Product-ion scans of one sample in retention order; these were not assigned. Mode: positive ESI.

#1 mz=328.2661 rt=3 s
328.2667:88 286.2222:31 207.9526:7 117.0726:88 75.0255:100

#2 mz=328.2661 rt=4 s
328.2652:61 286.2184:22 117.0719:100 75.0257:53

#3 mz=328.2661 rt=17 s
328.2660:71 286.2178:13 210.9529:5 117.0723:100 75.0250:39

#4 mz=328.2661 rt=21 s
328.2646:76 286.2193:28 117.0731:100 75.0253:26

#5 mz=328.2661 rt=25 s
328.2656:97 286.2205:31 268.9002:6 140.9163:6 117.0732:100 75.0251:50

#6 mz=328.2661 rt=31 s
328.2666:81 286.2180:23 117.0734:100 75.0253:40

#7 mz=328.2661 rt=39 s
328.2675:84 309.8543:5 286.2201:30 117.0727:100 75.0258:45

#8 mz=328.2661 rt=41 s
328.2654:98 286.2180:29 117.0733:100 75.0252:34

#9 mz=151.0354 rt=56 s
110.0083:100 68.9820:34 66.0182:46

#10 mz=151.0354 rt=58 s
110.0086:100 68.9821:30 66.0184:46

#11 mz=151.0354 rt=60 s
110.0081:100 68.9817:28 66.0180:42

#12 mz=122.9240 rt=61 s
94.9964:97 79.0036:78 66.0176:23 55.0030:100 42.0341:15

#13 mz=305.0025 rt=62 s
221.0414:15 122.9238:100

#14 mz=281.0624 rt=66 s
125.0670:100 116.0703:32 97.0755:38 69.0332:88

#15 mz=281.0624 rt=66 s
102.0096:100 100.0365:57 74.0046:15

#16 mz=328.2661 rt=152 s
328.2670:90 286.2185:22 166.0818:4 118.0747:8 117.0721:100 117.0402:4 75.0250:39

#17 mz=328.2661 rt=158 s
328.2659:100 286.2191:28 117.0726:96 75.0251:50

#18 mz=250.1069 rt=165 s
232.0977:38 222.1107:14 204.1126:10 176.1064:16 175.0722:36 173.0833:18 153.0181:9 149.0623:15 147.0817:16 126.0540:21 107.0485:100 102.0551:11 99.0435:78 95.0484:87 71.0498:39

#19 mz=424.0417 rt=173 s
410.0330:70 406.0217:100 396.0371:69 391.0038:34 382.2779:35 382.0573:28 362.0436:29 352.0460:52 258.0010:50 150.1026:10

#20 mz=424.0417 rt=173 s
388.0161:16 336.9969:39 334.9886:35 328.9859:20 325.0374:24 309.0081:42 278.9903:45 264.0044:15 259.0067:59 251.0208:53 246.0718:13 238.1037:48 213.1122:41 211.0383:74 201.9946:79 188.9830:100 179.9980:69 143.0892:20 142.1634:11 99.0570:21

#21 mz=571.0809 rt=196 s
497.0639:24 471.0969:19 469.0749:43 459.0903:19 415.0608:14 316.9938:17 297.0361:100 281.0270:17 270.0183:16 269.0311:70 257.0440:14 253.0327:34 243.0518:26 241.0307:33 225.0400:75 213.0417:20 209.0451:35 201.0577:35 197.0520:25 162.0920:27 157.0101:16 69.0336:25

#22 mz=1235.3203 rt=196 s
1235.3214:51 961.2720:12 940.2921:8 939.2920:100

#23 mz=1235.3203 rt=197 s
1235.3220:54 961.2717:11 940.2963:10 939.2924:100

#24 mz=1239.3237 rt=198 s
1239.3226:56 965.2748:12 944.2946:11 943.2930:100 942.2939:8 941.2956:5

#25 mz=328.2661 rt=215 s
286.2188:29 242.2326:6 117.0724:21 75.0251:100 57.0694:5

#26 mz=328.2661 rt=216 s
328.2662:72 286.2196:33 117.0730:100 75.0251:38

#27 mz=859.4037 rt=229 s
859.4035:100 842.3937:2 815.4062:2 747.3627:2 732.3343:2 625.3146:2 593.2659:3 591.2620:23 575.5037:2 575.2683:39 547.2382:3 513.2281:2 479.2120:3 403.1808:4 307.1252:23 291.1303:13 269.1482:4 263.0774:2 224.0774:3 180.0591:2 174.0895:3 136.0386:2

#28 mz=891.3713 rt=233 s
891.3705:100 874.3588:3 608.2327:2 607.2350:36 565.2153:4 548.1851:2 547.2135:3 495.1708:2 466.1901:2 435.1437:5 421.1317:2 419.1533:2 341.1020:2 323.0974:18 307.0978:2 295.0692:2 279.1008:4 264.0483:2 249.0924:3 211.0359:4 197.1275:4 195.0414:2

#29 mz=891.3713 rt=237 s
891.3743:100 795.3272:4 718.3265:4 675.2803:7 607.2348:32 573.1761:6 495.2089:4 495.1899:4 486.1902:4 480.1942:5 434.1930:8 433.1714:4 391.1476:7 352.1209:4 341.0996:4 323.0995:30 279.1004:9 251.0811:4 223.0338:4 167.0485:4 146.0609:3 136.1113:3

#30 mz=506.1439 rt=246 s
373.0747:8 349.1041:11 329.1178:7 328.1170:44 301.0727:22 299.1179:11 285.1024:6 232.0956:7 227.0724:6 221.0583:10 200.0456:8 193.0480:7 191.0699:8 178.0851:13 176.0702:6 150.0912:100 148.0767:13 147.0426:6 133.0519:7 127.0632:14 119.0493:24 107.0487:69

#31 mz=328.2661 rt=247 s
328.2658:100 286.2172:36 117.0721:92 75.0251:56

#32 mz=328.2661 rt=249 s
328.2661:71 286.2191:30 117.0728:100 75.0257:48

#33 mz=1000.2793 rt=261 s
1000.2753:100 983.2743:2 982.2775:4 982.2540:3 852.0768:4 812.4904:3 779.2101:4 716.1450:14 695.1628:6 679.8989:2 591.2564:4 553.2220:2 486.2132:4 355.9935:3 307.1285:9 289.1141:3 273.1162:2 251.1358:7 248.1487:3 245.1255:5 150.0515:4 134.0952:2

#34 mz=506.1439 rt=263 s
328.1163:12 301.0714:12 284.1270:5 283.0569:4 273.0383:5 272.1275:10 246.0517:4 232.0974:8 205.0477:6 150.0911:100 148.0767:9 107.0490:42 91.0534:5

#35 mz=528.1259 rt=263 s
351.0480:13 240.0331:8 232.0998:4 226.0836:8 150.0902:100 119.0469:12 107.0511:10 83.0495:5

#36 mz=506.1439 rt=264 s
356.1105:4 328.1179:12 301.0712:10 283.0611:5 272.1285:4 232.0965:7 150.0910:100 148.0755:7 135.0665:5 119.0496:6 107.0486:54 91.0538:6

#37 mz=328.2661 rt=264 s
328.2660:100 286.2180:42 117.0727:93 75.0251:83

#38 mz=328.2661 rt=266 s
328.2668:60 286.2188:15 117.0726:100 75.0253:64

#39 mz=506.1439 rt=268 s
416.0917:5 391.1135:4 328.1187:14 307.0569:5 301.0709:12 300.1180:6 293.0945:4 283.0585:5 272.1294:9 255.0664:5 229.0827:8 229.0455:6 207.0287:6 204.1026:5 178.0847:5 150.0913:100 148.0762:5 130.0629:4 121.0641:8 107.0487:48 105.0691:5 91.0558:4

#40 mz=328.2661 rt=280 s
328.2666:98 286.2181:44 117.0723:100 75.0249:47

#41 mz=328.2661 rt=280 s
286.2188:16 118.0295:6 117.0720:38 75.0254:100

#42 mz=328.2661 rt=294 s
328.2660:48 286.2201:22 117.0726:100 75.0255:39

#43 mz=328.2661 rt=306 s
328.2647:57 286.2185:9 117.0737:100 75.0259:27

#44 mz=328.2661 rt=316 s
328.2653:77 310.2593:4 301.0702:12 286.2190:34 117.0727:100 75.0251:69

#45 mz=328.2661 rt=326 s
328.2647:46 286.2192:32 118.0746:5 117.0719:100 75.0253:34

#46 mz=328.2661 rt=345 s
286.2178:28 117.0719:36 75.0256:100 71.0846:6

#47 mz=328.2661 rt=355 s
286.2217:15 242.2278:6 117.0714:27 75.0251:100 57.0688:6

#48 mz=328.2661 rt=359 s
328.2654:44 286.2183:20 117.0734:100 75.0257:18

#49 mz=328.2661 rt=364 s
328.2660:53 286.2175:20 174.9939:4 117.0730:100 75.0249:51

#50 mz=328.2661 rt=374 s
328.2668:100 286.2207:27 255.8679:7 117.0726:73 75.0253:59

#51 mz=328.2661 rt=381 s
328.2660:32 286.2200:13 252.9968:17 250.9992:8 176.9891:21 175.9963:7 174.9919:58 117.0725:39 98.9839:100 75.0253:15

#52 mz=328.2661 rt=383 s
328.2664:10 252.9973:22 252.0027:5 251.0005:12 176.9889:31 175.9935:4 174.9924:63 117.0731:11 98.9842:100 75.0254:5

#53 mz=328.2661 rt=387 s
328.2646:17 286.2185:8 252.9965:18 252.0047:7 250.9985:22 176.9889:34 174.9913:61 117.0731:37 98.9843:100 75.0255:16

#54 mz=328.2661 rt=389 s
286.2192:6 117.0729:12 98.9842:100 75.0252:31

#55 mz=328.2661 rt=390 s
328.2660:55 286.2192:20 252.9964:18 251.0006:10 176.9887:17 174.9913:43 117.0721:67 98.9837:100 75.0249:30

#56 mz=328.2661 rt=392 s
286.2202:18 242.2288:4 117.0724:17 98.9843:100 75.0253:83

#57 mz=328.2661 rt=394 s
328.2659:56 286.2183:34 252.9953:8 251.9968:5 176.9883:24 175.9960:6 174.9913:38 117.0721:100 98.9835:78 75.0251:34

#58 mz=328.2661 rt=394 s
286.2178:19 174.9901:5 117.0726:53 98.9838:100 77.0137:5 75.0254:94 57.0684:8

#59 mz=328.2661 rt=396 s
328.2641:82 286.2193:20 252.9953:17 250.9991:12 176.9891:18 175.9963:17 174.9915:37 117.0715:100 98.9837:93 75.0251:45 64.9769:5

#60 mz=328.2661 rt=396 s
286.2181:24 242.2297:6 117.0728:28 98.9840:79 75.0257:100 57.0686:5

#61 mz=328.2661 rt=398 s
328.2657:72 286.2193:24 252.9964:9 176.9888:10 174.9913:40 117.0730:100 98.9838:59 75.0260:38

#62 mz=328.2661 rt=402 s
328.2661:82 286.2191:52 252.9961:4 250.9990:13 176.9887:12 175.9944:7 174.9920:20 117.0731:100 98.9844:63 75.0260:47

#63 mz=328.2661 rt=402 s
286.2186:31 117.0730:34 98.9838:53 75.0254:100 71.0847:4

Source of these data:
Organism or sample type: Penicillium atrosanguineum
Instrument: 6545 Q-TOF LC/MS
Preparation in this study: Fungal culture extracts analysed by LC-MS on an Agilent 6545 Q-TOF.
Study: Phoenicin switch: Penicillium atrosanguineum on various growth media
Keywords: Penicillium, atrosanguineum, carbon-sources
